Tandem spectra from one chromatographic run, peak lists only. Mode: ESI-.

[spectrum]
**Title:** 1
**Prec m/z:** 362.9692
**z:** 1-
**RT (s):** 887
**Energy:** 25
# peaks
(118.9923) 10
(168.9893) 29
(202.0499) 9
(202.0788) 100
(202.1012) 12
(202.1137) 3
(318.9800) 21

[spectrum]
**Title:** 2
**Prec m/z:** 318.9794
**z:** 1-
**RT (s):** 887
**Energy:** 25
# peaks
(118.9923) 30
(168.9893) 77
(202.0391) 4
(202.0499) 7
(202.0788) 100
(202.1011) 12
(202.1136) 4
(257.1295) 4
(318.9798) 54

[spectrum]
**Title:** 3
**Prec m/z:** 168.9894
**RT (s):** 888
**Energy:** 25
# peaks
(58.7504) 3
(60.9532) 3
(78.3061) 3
(88.6078) 3
(117.4579) 3
(168.9893) 100

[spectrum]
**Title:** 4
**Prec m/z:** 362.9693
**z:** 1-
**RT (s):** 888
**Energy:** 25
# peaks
(118.9923) 8
(168.9893) 21
(202.0788) 100
(202.1011) 10
(202.1074) 4
(318.9799) 18

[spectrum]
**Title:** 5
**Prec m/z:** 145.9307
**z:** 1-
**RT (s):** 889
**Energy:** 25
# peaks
(83.0498) 100
(101.0605) 82
(127.8763) 35

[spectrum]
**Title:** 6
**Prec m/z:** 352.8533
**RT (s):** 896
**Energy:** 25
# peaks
(146.9385) 4
(201.0717) 2
(202.0505) 7
(202.0788) 100
(202.1012) 10
(202.1078) 4
(202.8892) 3
(218.0431) 4
(262.0322) 2
(306.0229) 2

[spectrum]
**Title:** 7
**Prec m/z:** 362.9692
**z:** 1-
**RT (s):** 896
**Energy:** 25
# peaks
(118.9923) 8
(168.9893) 34
(202.0788) 100
(202.1009) 10
(202.1078) 4
(202.8875) 4
(318.9800) 33

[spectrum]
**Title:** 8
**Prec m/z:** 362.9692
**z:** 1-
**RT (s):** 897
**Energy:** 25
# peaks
(118.9923) 7
(168.9893) 22
(202.0434) 7
(202.0788) 100
(202.1012) 11
(202.1077) 5
(202.8882) 3
(318.9799) 17

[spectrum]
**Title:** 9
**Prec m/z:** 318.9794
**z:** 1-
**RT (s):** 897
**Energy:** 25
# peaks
(118.9923) 40
(120.0815) 3
(121.0851) 3
(124.0766) 4
(148.0770) 3
(168.9893) 96
(202.0387) 4
(202.0788) 100
(202.1010) 11
(202.1074) 5
(202.1137) 4
(202.8878) 3
(257.1667) 3
(318.9798) 64

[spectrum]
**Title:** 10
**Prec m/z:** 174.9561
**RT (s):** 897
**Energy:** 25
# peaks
(64.9985) 11
(115.0228) 12
(118.9660) 44
(146.9610) 100

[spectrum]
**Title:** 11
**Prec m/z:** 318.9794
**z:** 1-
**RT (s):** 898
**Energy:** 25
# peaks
(118.9924) 24
(124.0767) 4
(150.9370) 3
(168.9894) 51
(169.9926) 3
(202.0433) 5
(202.0788) 100
(202.1010) 10
(202.1078) 5
(318.9795) 33

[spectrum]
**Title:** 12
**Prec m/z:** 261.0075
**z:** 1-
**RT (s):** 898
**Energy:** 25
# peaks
(99.9255) 2
(119.0499) 2
(163.0397) 2
(181.0508) 9
(202.0788) 100
(202.1011) 10
(202.1075) 5
(261.0078) 10

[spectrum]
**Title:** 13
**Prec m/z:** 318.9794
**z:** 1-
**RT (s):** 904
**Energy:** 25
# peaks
(118.9923) 37
(120.0816) 2
(124.0766) 6
(168.9893) 95
(202.0788) 100
(202.1012) 11
(202.1074) 6
(257.1660) 3
(318.9797) 76

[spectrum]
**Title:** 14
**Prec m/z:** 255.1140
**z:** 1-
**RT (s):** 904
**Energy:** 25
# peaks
(202.0432) 3
(202.0505) 7
(202.0788) 100
(202.1012) 10
(202.1074) 4
(212.1083) 4
(240.0906) 6
(255.1143) 8

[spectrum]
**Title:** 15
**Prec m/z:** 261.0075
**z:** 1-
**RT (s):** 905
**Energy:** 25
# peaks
(119.0500) 2
(163.0399) 2
(181.0505) 9
(199.0071) 3
(202.0434) 8
(202.0788) 100
(202.1010) 10
(202.1078) 5
(202.8872) 2
(261.0078) 10

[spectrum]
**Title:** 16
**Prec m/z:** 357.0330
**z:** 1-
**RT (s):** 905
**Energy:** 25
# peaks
(185.0083) 3
(202.0788) 100
(202.1012) 9
(202.1074) 5
(202.8877) 4

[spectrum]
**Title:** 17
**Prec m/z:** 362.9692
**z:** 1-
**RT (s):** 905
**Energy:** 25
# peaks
(118.9923) 10
(168.9893) 31
(202.0448) 3
(202.0498) 8
(202.0788) 100
(202.1012) 11
(202.1073) 4
(202.1147) 3
(318.9800) 26
(319.9825) 2

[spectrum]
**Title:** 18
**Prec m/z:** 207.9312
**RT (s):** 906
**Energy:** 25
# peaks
(101.9406) 7
(117.9358) 3
(118.9927) 2
(145.9307) 6
(150.9355) 3
(150.9429) 2
(202.0437) 9
(202.0788) 100
(202.1010) 9
(202.1075) 5
(202.1195) 3
(202.8876) 2

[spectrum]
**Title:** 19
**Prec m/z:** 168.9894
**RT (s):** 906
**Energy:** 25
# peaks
(62.9377) 3
(102.0751) 3
(127.1005) 3
(168.9893) 100

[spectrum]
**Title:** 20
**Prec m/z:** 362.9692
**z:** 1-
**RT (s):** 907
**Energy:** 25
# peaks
(118.9923) 9
(168.9893) 23
(202.0445) 4
(202.0499) 6
(202.0788) 100
(202.1012) 10
(202.1141) 2
(318.9801) 20

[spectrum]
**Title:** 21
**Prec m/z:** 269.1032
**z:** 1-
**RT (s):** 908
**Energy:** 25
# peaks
(181.1234) 15
(202.0788) 100
(202.1013) 10
(202.1073) 5
(202.1198) 2
(202.8869) 3
(225.1132) 9
(269.1025) 3

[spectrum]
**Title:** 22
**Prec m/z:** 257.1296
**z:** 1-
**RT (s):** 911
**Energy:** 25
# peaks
(202.0788) 100
(202.1010) 10
(202.1075) 5
(202.8872) 2
(257.1298) 14

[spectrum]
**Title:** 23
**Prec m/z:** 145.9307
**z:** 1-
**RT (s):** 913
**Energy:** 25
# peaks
(73.9333) 42
(83.0499) 52
(99.0812) 58
(100.9336) 50
(101.0606) 100

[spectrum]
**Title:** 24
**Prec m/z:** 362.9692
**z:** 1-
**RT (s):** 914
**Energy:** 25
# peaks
(118.9923) 11
(168.9893) 34
(202.0069) 2
(202.0498) 10
(202.0788) 100
(202.1012) 10
(202.1139) 3
(318.9799) 30

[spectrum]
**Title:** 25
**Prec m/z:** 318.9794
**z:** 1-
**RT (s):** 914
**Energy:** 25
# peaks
(118.9924) 23
(168.9893) 58
(169.9925) 2
(202.0500) 9
(202.0788) 100
(202.1010) 9
(202.1139) 3
(318.9796) 40

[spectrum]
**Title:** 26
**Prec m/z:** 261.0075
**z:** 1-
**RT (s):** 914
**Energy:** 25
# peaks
(181.0506) 8
(202.0788) 100
(202.1010) 9
(202.8878) 3
(261.0075) 10

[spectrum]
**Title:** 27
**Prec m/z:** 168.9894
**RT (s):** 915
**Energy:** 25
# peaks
(53.9120) 3
(110.8437) 3
(130.8901) 3
(168.9893) 100

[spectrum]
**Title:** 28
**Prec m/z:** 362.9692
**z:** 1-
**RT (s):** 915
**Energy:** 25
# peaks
(118.9923) 7
(168.9893) 21
(202.0501) 8
(202.0788) 100
(202.1012) 10
(202.1138) 3
(318.9799) 18

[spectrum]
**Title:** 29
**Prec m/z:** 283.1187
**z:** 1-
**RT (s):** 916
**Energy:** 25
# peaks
(202.0788) 100
(202.1012) 10
(202.1138) 3
(239.1291) 14
(283.1190) 8

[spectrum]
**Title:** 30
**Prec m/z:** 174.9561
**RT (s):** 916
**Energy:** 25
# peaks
(71.9700) 13
(91.9540) 11
(118.9661) 55
(146.9610) 100
(150.0627) 14
(150.9365) 22
(166.0716) 17

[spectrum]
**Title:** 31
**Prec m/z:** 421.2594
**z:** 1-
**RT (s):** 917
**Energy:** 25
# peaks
(202.0319) 3
(202.0344) 2
(202.0435) 8
(202.0788) 100
(202.1012) 10
(202.1077) 5
(202.1206) 3
(202.8871) 3
(421.2602) 28

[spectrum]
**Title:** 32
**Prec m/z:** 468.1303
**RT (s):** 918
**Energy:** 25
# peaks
(202.0788) 100
(202.1011) 12
(202.1075) 5
(202.8866) 4
(376.1194) 3
(394.1300) 6
(421.2599) 33
(422.2631) 16
(440.1364) 3

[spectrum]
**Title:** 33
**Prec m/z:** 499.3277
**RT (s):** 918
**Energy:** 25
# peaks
(202.0386) 3
(202.0430) 3
(202.0788) 100
(202.1012) 10
(202.1074) 5
(202.1135) 3
(499.3267) 3

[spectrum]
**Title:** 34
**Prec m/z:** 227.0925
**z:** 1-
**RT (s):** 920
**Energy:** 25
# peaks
(139.1126) 9
(183.1023) 2
(202.0788) 100
(202.1011) 9
(202.1075) 4
(202.1128) 2
(202.8870) 3

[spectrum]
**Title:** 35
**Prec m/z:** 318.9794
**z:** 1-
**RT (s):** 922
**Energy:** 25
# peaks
(118.9924) 36
(168.9893) 100
(202.0497) 7
(202.0788) 99
(202.1010) 12
(202.1074) 5
(202.1141) 3
(202.8879) 4
(318.9797) 78

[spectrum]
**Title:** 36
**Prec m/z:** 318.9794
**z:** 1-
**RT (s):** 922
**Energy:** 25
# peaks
(118.9923) 22
(168.9893) 54
(169.9926) 3
(202.0788) 100
(202.1010) 11
(202.1074) 5
(202.1139) 3
(202.8862) 3
(318.9797) 41

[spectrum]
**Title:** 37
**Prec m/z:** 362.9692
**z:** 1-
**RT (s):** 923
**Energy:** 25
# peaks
(118.9923) 12
(168.9893) 34
(201.0710) 2
(202.0788) 100
(202.1012) 11
(202.1074) 5
(318.9800) 27

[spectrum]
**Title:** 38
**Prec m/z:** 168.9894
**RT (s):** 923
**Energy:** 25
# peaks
(90.0504) 3
(107.9732) 3
(150.0780) 3
(168.9893) 100

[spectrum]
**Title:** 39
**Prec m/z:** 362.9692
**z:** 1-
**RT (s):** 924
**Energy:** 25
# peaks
(118.9922) 8
(150.9389) 3
(168.9893) 25
(202.0788) 100
(202.1013) 11
(202.1074) 6
(318.9799) 23

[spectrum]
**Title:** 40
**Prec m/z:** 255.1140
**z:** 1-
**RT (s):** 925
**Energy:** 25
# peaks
(201.0710) 3
(202.0788) 100
(202.1010) 9
(202.1075) 4
(202.1196) 2
(255.1143) 10

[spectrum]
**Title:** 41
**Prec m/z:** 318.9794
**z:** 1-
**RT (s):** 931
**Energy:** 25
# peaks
(118.9923) 39
(168.9893) 100
(202.0788) 85
(202.1009) 9
(202.1074) 3
(202.1142) 2
(318.9797) 86

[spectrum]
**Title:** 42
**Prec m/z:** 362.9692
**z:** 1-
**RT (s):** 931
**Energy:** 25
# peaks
(118.9923) 11
(168.9893) 32
(202.0381) 4
(202.0434) 3
(202.0788) 100
(202.1012) 11
(202.1074) 4
(202.1135) 3
(318.9800) 33

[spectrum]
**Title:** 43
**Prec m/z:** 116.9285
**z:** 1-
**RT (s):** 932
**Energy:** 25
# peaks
(71.0498) 2
(73.0291) 16
(99.0083) 2
(99.9255) 54
(116.9282) 100

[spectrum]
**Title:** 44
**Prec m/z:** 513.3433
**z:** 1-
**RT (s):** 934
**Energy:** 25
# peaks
(202.0500) 8
(202.0788) 100
(202.1012) 11
(202.1137) 3

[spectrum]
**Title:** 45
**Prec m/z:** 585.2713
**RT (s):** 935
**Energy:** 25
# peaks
(120.0815) 2
(202.0437) 5
(202.0788) 100
(202.1011) 10
(202.1077) 5
(253.1350) 3
(285.1248) 7
(541.2842) 9
(585.2736) 5

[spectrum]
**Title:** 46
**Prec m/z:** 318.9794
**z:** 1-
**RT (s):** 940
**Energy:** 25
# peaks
(118.9923) 27
(146.9386) 2
(168.9893) 68
(169.9928) 3
(202.0448) 3
(202.0497) 7
(202.0788) 100
(202.1009) 10
(202.1074) 4
(202.1146) 3
(318.9797) 41

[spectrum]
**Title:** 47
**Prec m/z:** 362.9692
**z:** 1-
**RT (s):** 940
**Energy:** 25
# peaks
(118.9923) 12
(168.9893) 42
(202.0788) 100
(202.1010) 11
(202.1077) 6
(318.9798) 45
(319.9833) 2

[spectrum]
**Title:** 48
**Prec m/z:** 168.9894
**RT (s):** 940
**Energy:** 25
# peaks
(62.0951) 2
(98.8752) 2
(121.0599) 3
(122.9368) 3
(132.1682) 2
(150.9349) 4
(150.9411) 5
(168.9893) 100

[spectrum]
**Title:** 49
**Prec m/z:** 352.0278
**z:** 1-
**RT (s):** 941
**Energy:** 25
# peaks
(103.9199) 2
(146.9386) 4
(164.9314) 2
(202.0443) 5
(202.0788) 100
(202.1013) 11
(202.1194) 2
(202.8880) 2
(218.0430) 5
(234.0378) 4
(262.0331) 5
(324.0333) 9

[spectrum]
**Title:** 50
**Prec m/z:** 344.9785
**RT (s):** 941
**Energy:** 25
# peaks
(202.0788) 100
(202.1010) 9
(202.1079) 5
(202.8884) 2
(280.9830) 2

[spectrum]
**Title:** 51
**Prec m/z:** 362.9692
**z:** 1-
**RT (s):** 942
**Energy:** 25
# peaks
(118.9923) 8
(168.9893) 29
(202.0438) 7
(202.0788) 100
(202.1012) 10
(202.1074) 4
(202.1193) 2
(318.9800) 23
(319.9834) 3

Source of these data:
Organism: Homo sapiens
Acquired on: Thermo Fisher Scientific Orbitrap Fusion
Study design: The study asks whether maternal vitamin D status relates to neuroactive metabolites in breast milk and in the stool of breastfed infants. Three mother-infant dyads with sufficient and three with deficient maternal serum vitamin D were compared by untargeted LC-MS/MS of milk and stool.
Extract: methanol
Material: infant stool
Clinical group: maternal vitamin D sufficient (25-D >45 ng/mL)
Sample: vitamin d status: High; sample source: Infant Stool MS Ionization
Study: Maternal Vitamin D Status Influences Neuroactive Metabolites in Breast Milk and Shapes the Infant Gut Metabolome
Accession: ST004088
